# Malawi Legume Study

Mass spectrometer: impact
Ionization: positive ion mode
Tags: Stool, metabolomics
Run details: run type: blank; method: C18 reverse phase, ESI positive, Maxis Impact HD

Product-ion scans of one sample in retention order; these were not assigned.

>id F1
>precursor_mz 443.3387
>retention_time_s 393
| Product m/z | int |
| ----- | ----- |
| 121.066 | 71 |
| 123.084 | 90 |
| 155.020 | 96 |
| 172.938 | 85 |
| 201.054 | 71 |
| 205.991 | 46 |
| 260.967 | 63 |
| 280.012 | 49 |
| 288.917 | 79 |
| 385.863 | 60 |
| 395.027 | 65 |
| 414.974 | 90 |
| 425.314 | 49 |
| 441.206 | 52 |
| 443.338 | 999 |

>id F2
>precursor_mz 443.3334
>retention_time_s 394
| Product m/z | int |
| ----- | ----- |
| 161.016 | 74 |
| 162.109 | 58 |
| 185.088 | 94 |
| 234.076 | 58 |
| 245.083 | 71 |
| 275.124 | 81 |
| 298.242 | 58 |
| 321.012 | 100 |
| 346.863 | 68 |
| 359.243 | 65 |
| 383.191 | 91 |
| 394.958 | 91 |
| 396.168 | 68 |
| 399.234 | 61 |
| 441.183 | 61 |
| 441.328 | 58 |
| 443.337 | 999 |

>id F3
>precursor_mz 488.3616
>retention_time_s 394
| Product m/z | int |
| ----- | ----- |
| 111.119 | 552 |
| 203.066 | 657 |
| 207.199 | 657 |
| 215.146 | 946 |
| 228.192 | 578 |
| 269.006 | 552 |
| 273.043 | 999 |
| 290.009 | 920 |
| 297.066 | 841 |
| 313.222 | 710 |
| 313.273 | 526 |
| 314.275 | 894 |
| 338.188 | 526 |
| 356.228 | 526 |
| 402.956 | 552 |
| 452.452 | 605 |
| 456.337 | 526 |
| 477.769 | 920 |

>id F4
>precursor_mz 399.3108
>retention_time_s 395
| Product m/z | int |
| ----- | ----- |
| 96.921 | 61 |
| 122.031 | 75 |
| 149.135 | 66 |
| 151.981 | 52 |
| 184.977 | 69 |
| 190.970 | 92 |
| 205.059 | 64 |
| 221.230 | 75 |
| 245.125 | 78 |
| 249.958 | 92 |
| 258.112 | 87 |
| 296.293 | 55 |
| 305.853 | 61 |
| 312.970 | 61 |
| 331.218 | 61 |
| 340.156 | 64 |
| 375.069 | 104 |
| 399.312 | 999 |

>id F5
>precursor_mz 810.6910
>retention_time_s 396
| Product m/z | int |
| ----- | ----- |
| 142.026 | 107 |
| 184.073 | 372 |
| 185.078 | 110 |
| 203.015 | 86 |
| 264.269 | 999 |
| 265.274 | 282 |
| 282.279 | 146 |
| 414.914 | 86 |
| 476.221 | 89 |
| 552.481 | 95 |
| 552.534 | 223 |
| 553.532 | 101 |
| 630.625 | 300 |
| 631.630 | 158 |
| 700.804 | 92 |
| 792.671 | 422 |
| 793.688 | 217 |
| 802.492 | 125 |

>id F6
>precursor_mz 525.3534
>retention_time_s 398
| Product m/z | int |
| ----- | ----- |
| 106.051 | 109 |
| 175.145 | 64 |
| 215.144 | 127 |
| 239.034 | 60 |
| 240.263 | 53 |
| 260.037 | 60 |
| 260.117 | 51 |
| 308.316 | 55 |
| 329.023 | 49 |
| 341.304 | 339 |
| 353.299 | 71 |
| 368.034 | 53 |
| 421.277 | 71 |
| 437.200 | 51 |
| 447.045 | 78 |
| 488.885 | 53 |
| 509.306 | 49 |
| 525.351 | 999 |

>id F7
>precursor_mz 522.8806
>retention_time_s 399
| Product m/z | int |
| ----- | ----- |
| 117.090 | 407 |
| 184.077 | 271 |
| 215.146 | 301 |
| 233.023 | 427 |
| 244.166 | 252 |
| 252.957 | 233 |
| 267.907 | 233 |
| 339.291 | 301 |
| 341.310 | 999 |
| 342.319 | 534 |
| 354.313 | 456 |
| 367.273 | 291 |
| 421.271 | 369 |
| 453.095 | 437 |
| 479.886 | 252 |
| 484.272 | 281 |
| 492.040 | 271 |
| 513.071 | 242 |

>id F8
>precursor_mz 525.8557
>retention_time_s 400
| Product m/z | int |
| ----- | ----- |
| 89.064 | 151 |
| 153.164 | 124 |
| 175.133 | 110 |
| 190.993 | 110 |
| 243.087 | 128 |
| 272.275 | 133 |
| 275.102 | 151 |
| 339.292 | 220 |
| 341.305 | 999 |
| 342.307 | 591 |
| 344.011 | 119 |
| 354.302 | 325 |
| 421.278 | 133 |
| 447.747 | 115 |
| 509.420 | 206 |
| 511.116 | 133 |
| 523.343 | 124 |
| 525.861 | 903 |

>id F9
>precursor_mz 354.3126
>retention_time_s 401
| Product m/z | int |
| ----- | ----- |
| 77.006 | 406 |
| 81.066 | 339 |
| 116.057 | 440 |
| 117.078 | 525 |
| 159.110 | 390 |
| 184.073 | 356 |
| 210.896 | 339 |
| 218.920 | 339 |
| 220.925 | 406 |
| 228.983 | 356 |
| 250.990 | 406 |
| 295.278 | 356 |
| 295.960 | 440 |
| 310.926 | 406 |
| 313.840 | 423 |
| 325.333 | 423 |
| 331.306 | 999 |
| 332.312 | 508 |

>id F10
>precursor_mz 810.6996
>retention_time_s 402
| Product m/z | int |
| ----- | ----- |
| 184.076 | 555 |
| 200.990 | 158 |
| 251.057 | 95 |
| 252.272 | 101 |
| 257.149 | 98 |
| 264.267 | 999 |
| 265.274 | 113 |
| 282.284 | 211 |
| 313.276 | 104 |
| 328.178 | 85 |
| 533.017 | 98 |
| 552.529 | 91 |
| 630.628 | 432 |
| 631.624 | 158 |
| 792.685 | 526 |
| 793.684 | 233 |
| 794.556 | 107 |
| 807.668 | 129 |

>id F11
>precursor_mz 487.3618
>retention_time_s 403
| Product m/z | int |
| ----- | ----- |
| 171.011 | 47 |
| 177.127 | 58 |
| 193.012 | 66 |
| 215.145 | 56 |
| 229.142 | 58 |
| 233.056 | 71 |
| 300.145 | 54 |
| 300.259 | 41 |
| 311.259 | 45 |
| 314.283 | 47 |
| 367.201 | 58 |
| 379.223 | 49 |
| 385.874 | 47 |
| 400.833 | 58 |
| 442.500 | 54 |
| 451.212 | 71 |
| 459.309 | 51 |
| 487.362 | 999 |

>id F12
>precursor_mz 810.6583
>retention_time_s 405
| Product m/z | int |
| ----- | ----- |
| 184.074 | 646 |
| 184.981 | 85 |
| 252.269 | 183 |
| 264.271 | 999 |
| 265.273 | 142 |
| 266.276 | 91 |
| 406.979 | 104 |
| 455.909 | 82 |
| 612.608 | 217 |
| 630.618 | 413 |
| 631.624 | 261 |
| 649.640 | 107 |
| 792.690 | 221 |
| 793.683 | 91 |
| 794.463 | 85 |
| 806.561 | 139 |
| 807.665 | 104 |
| 807.709 | 104 |

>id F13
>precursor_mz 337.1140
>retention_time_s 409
| Product m/z | int |
| ----- | ----- |
| 105.037 | 730 |
| 197.038 | 999 |
| 207.048 | 807 |
| 246.074 | 807 |
| 302.283 | 730 |
| 325.025 | 961 |
| 332.160 | 922 |

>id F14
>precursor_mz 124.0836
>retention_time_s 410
| Product m/z | int |
| ----- | ----- |
| 123.095 | 139 |
| 123.968 | 27 |
| 124.043 | 55 |
| 124.061 | 52 |
| 124.087 | 999 |

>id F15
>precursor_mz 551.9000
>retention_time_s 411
| Product m/z | int |
| ----- | ----- |
| 124.934 | 612 |
| 128.946 | 408 |
| 193.020 | 489 |
| 292.223 | 652 |
| 300.918 | 591 |
| 317.010 | 673 |
| 323.759 | 673 |
| 360.725 | 591 |
| 369.337 | 999 |
| 378.417 | 652 |
| 381.009 | 428 |
| 392.928 | 550 |
| 482.859 | 571 |
| 495.309 | 469 |
| 528.742 | 449 |
| 531.280 | 428 |
| 549.323 | 530 |
| 549.427 | 449 |

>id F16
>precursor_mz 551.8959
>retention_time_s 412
| Product m/z | int |
| ----- | ----- |
| 140.068 | 552 |
| 165.084 | 657 |
| 186.125 | 999 |
| 226.932 | 578 |
| 236.979 | 946 |
| 254.932 | 736 |
| 270.089 | 552 |
| 345.144 | 710 |
| 369.336 | 946 |
| 399.099 | 736 |
| 399.305 | 763 |
| 405.262 | 500 |
| 419.689 | 578 |
| 423.307 | 867 |
| 452.981 | 578 |
| 507.223 | 526 |
| 511.043 | 526 |
| 534.270 | 500 |

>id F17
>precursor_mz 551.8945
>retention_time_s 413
| Product m/z | int |
| ----- | ----- |
| 117.092 | 999 |
| 118.095 | 520 |
| 124.074 | 604 |
| 186.126 | 583 |
| 207.152 | 728 |
| 303.967 | 520 |
| 337.337 | 500 |
| 368.335 | 520 |
| 389.070 | 500 |
| 436.957 | 562 |
| 449.501 | 604 |
| 481.281 | 458 |
| 505.003 | 520 |
| 508.897 | 520 |
| 513.119 | 458 |
| 524.155 | 479 |
| 543.426 | 500 |
| 550.161 | 479 |

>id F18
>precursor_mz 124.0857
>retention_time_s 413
| Product m/z | int |
| ----- | ----- |
| 115.570 | 52 |
| 124.087 | 999 |

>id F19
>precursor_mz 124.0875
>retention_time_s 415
| Product m/z | int |
| ----- | ----- |
| 83.060 | 29 |
| 90.011 | 33 |
| 99.945 | 43 |
| 112.039 | 19 |
| 124.086 | 999 |

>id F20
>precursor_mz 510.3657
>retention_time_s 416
| Product m/z | int |
| ----- | ----- |
| 85.103 | 51 |
| 97.101 | 45 |
| 99.987 | 43 |
| 134.106 | 45 |
| 142.025 | 999 |
| 147.116 | 155 |
| 245.219 | 72 |
| 295.196 | 60 |
| 325.283 | 49 |
| 327.249 | 51 |
| 327.288 | 58 |
| 340.299 | 70 |
| 369.353 | 284 |
| 370.351 | 56 |
| 382.855 | 45 |
| 457.274 | 45 |
| 465.491 | 68 |
| 508.280 | 72 |

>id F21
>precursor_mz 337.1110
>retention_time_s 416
| Product m/z | int |
| ----- | ----- |
| 80.947 | 68 |
| 97.930 | 91 |
| 120.071 | 100 |
| 132.969 | 74 |
| 134.995 | 97 |
| 159.867 | 74 |
| 184.079 | 71 |
| 200.949 | 49 |
| 214.995 | 68 |
| 237.105 | 60 |
| 276.988 | 74 |
| 279.226 | 77 |
| 314.014 | 80 |
| 318.100 | 57 |
| 319.259 | 60 |
| 334.767 | 63 |
| 335.241 | 66 |
| 337.110 | 999 |

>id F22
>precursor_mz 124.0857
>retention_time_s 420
| Product m/z | int |
| ----- | ----- |
| 83.060 | 62 |
| 97.023 | 79 |
| 111.943 | 49 |
| 124.088 | 999 |

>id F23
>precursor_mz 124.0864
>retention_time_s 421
| Product m/z | int |
| ----- | ----- |
| 83.063 | 55 |
| 124.087 | 999 |

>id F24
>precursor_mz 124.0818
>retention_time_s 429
| Product m/z | int |
| ----- | ----- |
| 84.961 | 999 |

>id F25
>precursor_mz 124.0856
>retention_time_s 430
| Product m/z | int |
| ----- | ----- |
| 83.067 | 34 |
| 124.086 | 999 |

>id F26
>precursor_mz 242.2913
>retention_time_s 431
| Product m/z | int |
| ----- | ----- |
| 93.070 | 874 |
| 97.101 | 874 |
| 153.020 | 874 |
| 157.029 | 781 |
| 174.963 | 999 |
| 199.097 | 812 |
| 219.969 | 500 |

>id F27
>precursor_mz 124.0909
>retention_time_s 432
| Product m/z | int |
| ----- | ----- |
| 123.092 | 38 |
| 123.970 | 33 |
| 124.047 | 54 |
| 124.087 | 999 |

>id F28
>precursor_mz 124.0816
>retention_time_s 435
| Product m/z | int |
| ----- | ----- |
| 107.066 | 999 |
| 113.962 | 420 |
| 116.974 | 552 |

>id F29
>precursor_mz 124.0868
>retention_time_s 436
| Product m/z | int |
| ----- | ----- |
| 119.963 | 34 |
| 124.087 | 999 |

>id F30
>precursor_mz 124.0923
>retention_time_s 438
| Product m/z | int |
| ----- | ----- |
| 78.036 | 956 |
| 83.059 | 999 |

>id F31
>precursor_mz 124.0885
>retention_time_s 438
| Product m/z | int |
| ----- | ----- |
| 84.063 | 34 |
| 124.087 | 999 |

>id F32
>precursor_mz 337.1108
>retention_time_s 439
| Product m/z | int |
| ----- | ----- |
| 83.086 | 866 |
| 97.100 | 933 |
| 135.083 | 633 |
| 154.939 | 566 |
| 172.091 | 999 |
| 229.998 | 766 |
| 273.888 | 799 |
| 301.009 | 699 |

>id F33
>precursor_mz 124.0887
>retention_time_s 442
| Product m/z | int |
| ----- | ----- |
| 79.054 | 23 |
| 108.949 | 19 |
| 111.136 | 20 |
| 116.972 | 19 |
| 124.087 | 999 |

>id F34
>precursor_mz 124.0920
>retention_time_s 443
| Product m/z | int |
| ----- | ----- |
| 123.091 | 141 |
| 124.036 | 39 |
| 124.086 | 999 |

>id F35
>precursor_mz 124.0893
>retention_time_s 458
| Product m/z | int |
| ----- | ----- |
| 83.063 | 56 |
| 124.087 | 999 |

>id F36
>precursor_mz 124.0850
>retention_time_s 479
| Product m/z | int |
| ----- | ----- |
| 83.062 | 37 |
| 95.047 | 15 |
| 124.086 | 999 |

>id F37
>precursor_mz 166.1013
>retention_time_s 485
| Product m/z | int |
| ----- | ----- |
| 82.943 | 70 |
| 84.046 | 76 |
| 124.086 | 999 |
| 125.068 | 101 |
| 125.089 | 146 |
| 148.087 | 119 |
| 149.085 | 116 |

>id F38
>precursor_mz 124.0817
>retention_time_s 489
| Product m/z | int |
| ----- | ----- |
| 82.065 | 500 |
| 83.061 | 452 |
| 84.043 | 785 |
| 106.928 | 928 |
| 107.059 | 547 |
| 115.959 | 404 |
| 116.970 | 999 |

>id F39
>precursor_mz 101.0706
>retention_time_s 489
| Product m/z | int |
| ----- | ----- |
| 98.008 | 123 |
| 101.069 | 999 |

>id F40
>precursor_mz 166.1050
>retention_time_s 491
| Product m/z | int |
| ----- | ----- |
| 80.948 | 50 |
| 85.040 | 110 |
| 108.005 | 86 |
| 115.960 | 71 |
| 120.965 | 50 |
| 124.087 | 999 |
| 125.058 | 80 |
| 148.086 | 122 |

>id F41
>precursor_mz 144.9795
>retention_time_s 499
| Product m/z | int |
| ----- | ----- |
| 85.040 | 77 |
| 117.976 | 28 |
| 118.968 | 72 |
| 121.965 | 999 |
| 122.969 | 43 |
| 123.964 | 57 |
| 131.959 | 258 |
| 132.103 | 38 |
| 144.979 | 297 |

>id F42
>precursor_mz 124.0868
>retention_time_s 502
| Product m/z | int |
| ----- | ----- |
| 83.059 | 15 |
| 124.087 | 999 |

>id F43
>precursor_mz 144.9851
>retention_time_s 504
| Product m/z | int |
| ----- | ----- |
| 85.037 | 33 |
| 86.059 | 43 |
| 87.010 | 54 |
| 102.069 | 45 |
| 103.049 | 54 |
| 103.955 | 45 |
| 104.044 | 118 |
| 117.959 | 39 |
| 119.967 | 43 |
| 121.940 | 118 |
| 121.966 | 999 |
| 131.962 | 323 |
| 144.983 | 246 |

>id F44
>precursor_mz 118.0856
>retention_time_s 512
| Product m/z | int |
| ----- | ----- |
| 76.934 | 130 |
| 94.936 | 55 |
| 118.085 | 999 |

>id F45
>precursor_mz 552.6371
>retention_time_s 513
| Product m/z | int |
| ----- | ----- |
| 151.111 | 22 |
| 157.106 | 33 |
| 184.887 | 29 |
| 190.895 | 32 |
| 207.143 | 25 |
| 212.042 | 22 |
| 263.143 | 24 |
| 280.268 | 29 |
| 296.263 | 24 |
| 298.347 | 129 |
| 342.752 | 21 |
| 388.073 | 21 |
| 400.759 | 34 |
| 550.562 | 66 |
| 550.628 | 999 |
| 551.049 | 47 |
| 551.130 | 23 |
| 552.640 | 132 |

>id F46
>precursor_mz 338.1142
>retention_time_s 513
| Product m/z | int |
| ----- | ----- |
| 80.945 | 714 |
| 81.051 | 485 |
| 81.070 | 571 |
| 114.094 | 742 |
| 119.065 | 999 |
| 122.101 | 628 |
| 169.028 | 599 |
| 170.045 | 599 |
| 175.112 | 742 |
| 182.889 | 628 |
| 211.138 | 913 |
| 237.122 | 599 |
| 269.069 | 685 |
| 277.139 | 770 |
| 296.096 | 599 |
| 310.898 | 542 |
| 311.130 | 571 |
| 325.163 | 628 |

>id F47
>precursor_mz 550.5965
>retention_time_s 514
| Product m/z | int |
| ----- | ----- |
| 126.030 | 223 |
| 184.897 | 289 |
| 194.780 | 322 |
| 211.030 | 198 |
| 280.257 | 173 |
| 284.811 | 165 |
| 287.171 | 264 |
| 298.346 | 999 |
| 323.304 | 297 |
| 351.314 | 306 |
| 382.936 | 289 |
| 383.440 | 206 |
| 384.093 | 215 |
| 471.378 | 173 |
| 477.824 | 190 |
| 488.958 | 231 |
| 546.059 | 223 |
| 547.870 | 239 |

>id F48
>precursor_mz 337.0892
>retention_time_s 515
| Product m/z | int |
| ----- | ----- |
| 80.947 | 309 |
| 82.946 | 472 |
| 125.016 | 363 |
| 152.008 | 781 |
| 159.089 | 618 |
| 169.029 | 381 |
| 194.041 | 545 |
| 197.086 | 472 |
| 202.899 | 309 |
| 221.116 | 327 |
| 244.836 | 436 |
| 255.152 | 363 |
| 268.989 | 309 |
| 277.193 | 418 |
| 303.289 | 345 |
| 326.917 | 490 |
| 335.143 | 363 |
| 335.220 | 999 |

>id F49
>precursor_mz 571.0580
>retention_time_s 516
| Product m/z | int |
| ----- | ----- |
| 117.090 | 95 |
| 147.026 | 95 |
| 164.005 | 142 |
| 167.027 | 80 |
| 183.070 | 80 |
| 184.885 | 127 |
| 202.897 | 83 |
| 215.149 | 80 |
| 221.166 | 83 |
| 244.171 | 157 |
| 282.271 | 80 |
| 284.200 | 106 |
| 313.249 | 89 |
| 428.057 | 83 |
| 438.226 | 83 |
| 532.348 | 130 |
| 568.584 | 192 |
| 571.051 | 999 |

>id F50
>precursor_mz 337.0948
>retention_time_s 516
| Product m/z | int |
| ----- | ----- |
| 97.099 | 666 |
| 169.029 | 999 |
| 174.130 | 547 |
| 191.105 | 547 |
| 198.997 | 547 |
| 211.098 | 381 |
| 215.064 | 428 |
| 218.069 | 500 |
| 221.219 | 571 |
| 298.917 | 381 |
| 317.140 | 808 |
| 335.192 | 381 |

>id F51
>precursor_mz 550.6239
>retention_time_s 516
| Product m/z | int |
| ----- | ----- |
| 158.968 | 25 |
| 169.931 | 20 |
| 175.131 | 16 |
| 184.885 | 21 |
| 190.900 | 21 |
| 212.044 | 15 |
| 282.281 | 15 |
| 295.238 | 15 |
| 298.348 | 156 |
| 299.248 | 19 |
| 299.361 | 26 |
| 320.209 | 15 |
| 346.030 | 16 |
| 365.130 | 22 |
| 415.234 | 18 |
| 530.354 | 18 |
| 547.497 | 23 |
| 550.630 | 999 |

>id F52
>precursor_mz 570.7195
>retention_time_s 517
| Product m/z | int |
| ----- | ----- |
| 80.946 | 67 |
| 133.086 | 72 |
| 184.131 | 65 |
| 186.123 | 65 |
| 190.903 | 65 |
| 200.951 | 49 |
| 247.829 | 101 |
| 267.176 | 52 |
| 283.243 | 56 |
| 284.279 | 49 |
| 300.290 | 94 |
| 302.301 | 54 |
| 310.307 | 56 |
| 362.934 | 83 |
| 446.708 | 88 |
| 568.151 | 52 |
| 568.590 | 184 |
| 570.721 | 999 |

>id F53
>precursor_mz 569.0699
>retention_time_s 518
| Product m/z | int |
| ----- | ----- |
| 117.090 | 692 |
| 186.083 | 630 |
| 186.124 | 907 |
| 208.889 | 446 |
| 247.818 | 999 |
| 267.175 | 523 |
| 282.276 | 738 |
| 291.220 | 507 |
| 310.324 | 492 |
| 310.800 | 477 |
| 352.804 | 461 |
| 360.267 | 430 |
| 420.983 | 523 |
| 505.092 | 492 |
| 522.528 | 600 |
| 566.501 | 538 |
| 566.584 | 477 |
| 566.619 | 830 |

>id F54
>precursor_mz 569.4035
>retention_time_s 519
| Product m/z | int |
| ----- | ----- |
| 97.066 | 611 |
| 117.094 | 814 |
| 169.036 | 888 |
| 175.131 | 500 |
| 179.164 | 462 |
| 182.903 | 518 |
| 184.889 | 721 |
| 186.126 | 481 |
| 226.952 | 518 |
| 245.185 | 462 |
| 247.840 | 481 |
| 284.811 | 999 |
| 325.238 | 500 |
| 331.204 | 592 |
| 343.158 | 537 |
| 364.855 | 462 |
| 421.381 | 592 |
| 436.949 | 555 |

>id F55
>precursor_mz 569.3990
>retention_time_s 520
| Product m/z | int |
| ----- | ----- |
| 117.092 | 619 |
| 123.078 | 231 |
| 127.016 | 223 |
| 175.129 | 231 |
| 182.013 | 239 |
| 186.137 | 413 |
| 215.141 | 462 |
| 226.944 | 388 |
| 254.291 | 223 |
| 256.259 | 223 |
| 269.131 | 231 |
| 298.274 | 248 |
| 299.304 | 305 |
| 352.806 | 999 |
| 438.261 | 223 |
| 503.313 | 239 |
| 566.538 | 421 |
| 567.636 | 281 |

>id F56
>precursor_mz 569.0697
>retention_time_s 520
| Product m/z | int |
| ----- | ----- |
| 81.030 | 526 |
| 99.080 | 400 |
| 117.088 | 484 |
| 133.020 | 368 |
| 135.100 | 400 |
| 157.104 | 747 |
| 162.905 | 326 |
| 186.120 | 999 |
| 244.165 | 400 |
| 247.828 | 389 |
| 264.272 | 505 |
| 285.299 | 389 |
| 291.209 | 494 |
| 352.810 | 547 |
| 401.425 | 389 |
| 506.516 | 347 |
| 565.583 | 463 |
| 566.637 | 326 |

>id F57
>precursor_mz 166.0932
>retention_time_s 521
| Product m/z | int |
| ----- | ----- |
| 107.060 | 41 |
| 107.965 | 29 |
| 108.044 | 57 |
| 123.051 | 37 |
| 124.086 | 864 |
| 125.070 | 53 |
| 125.089 | 50 |
| 150.061 | 35 |
| 166.097 | 999 |

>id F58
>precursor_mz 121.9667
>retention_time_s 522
| Product m/z | int |
| ----- | ----- |
| 80.050 | 218 |
| 98.947 | 145 |
| 105.069 | 185 |
| 119.011 | 363 |
| 121.964 | 999 |

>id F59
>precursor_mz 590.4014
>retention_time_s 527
| Product m/z | int |
| ----- | ----- |
| 117.091 | 68 |
| 119.021 | 70 |
| 186.081 | 121 |
| 233.174 | 75 |
| 244.168 | 133 |
| 252.268 | 196 |
| 264.268 | 745 |
| 265.272 | 107 |
| 282.275 | 119 |
| 284.816 | 175 |
| 320.874 | 77 |
| 352.802 | 91 |
| 451.283 | 86 |
| 576.569 | 322 |
| 587.497 | 187 |
| 587.550 | 859 |
| 588.555 | 560 |
| 590.403 | 999 |

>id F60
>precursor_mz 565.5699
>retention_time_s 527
| Product m/z | int |
| ----- | ----- |
| 90.977 | 139 |
| 101.100 | 109 |
| 158.960 | 311 |
| 168.035 | 109 |
| 195.142 | 94 |
| 282.282 | 812 |
| 283.291 | 365 |
| 294.164 | 97 |
| 299.300 | 112 |
| 309.322 | 142 |
| 310.311 | 999 |
| 311.314 | 290 |
| 327.334 | 299 |
| 328.345 | 136 |
| 353.798 | 145 |
| 563.333 | 139 |
| 563.374 | 151 |
| 565.573 | 918 |
